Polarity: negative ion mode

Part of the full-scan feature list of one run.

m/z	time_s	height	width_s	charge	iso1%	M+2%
162.981	1130	1.1e1	12	-	-	-
190.926	1130	3.0e1	11	-	-	-
263.862	1131	1.4e1	5	-	-	-
145.928	1132	1.1e1	4	-	-	-
173.875	1134	2.6e1	5	-	-	-
307.854	1135	1.4e1	4	-	-	-
103.924	1135	1.2e1	6	-	-	-
102.946	1137	3.1e1	4	-	-	-
190.925	1137	2.1e1	5	-	-	-
190.932	1139	2.4e1	5	-	-	-
183.012	1140	2.0e1	8	-	-	-
152.896	1141	1.7e1	6	-	-	-
156.895	1141	1.1e1	4	-	-	-
190.926	1142	2.1e1	11	-	-	-
173.871	1143	2.1e1	10	-	-	-
134.985	1143	1.2e1	7	-	-	-
206.977	1143	1.2e1	2	-	-	-
116.928	1147	1.6e1	14	-	-	-
103.919	1147	1.2e1	3	-	-	-
164.894	1147	1.0e1	4	-	-	-
146.936	1148	2.1e1	22	-	-	-
217.862	1149	1.6e1	5	-	-	-
103.915	1151	1.2e1	3	-	-	-
160.894	1151	1.2e1	5	-	-	-
262.853	1152	1.1e1	4	-	-	-
263.868	1152	1.1e1	4	-	-	-
145.929	1153	1.3e1	4	-	-	-
103.921	1156	1.4e1	5	-	-	-
190.926	1156	2.0e1	7	-	-	-
217.860	1157	1.5e1	4	-	-	-
162.986	1158	1.4e1	9	-	-	-
162.894	1160	1.3e1	4	-	-	-
218.869	1160	1.1e1	6	-	-	-
611.150	1162	1.3e1	3	-	-	-
162.987	1163	1.3e1	3	-	-	-
217.862	1163	1.6e1	3	-	-	-
174.883	1165	1.2e1	3	-	-	-
173.869	1166	1.5e1	3	-	-	-
183.019	1167	1.3e1	6	-	-	-
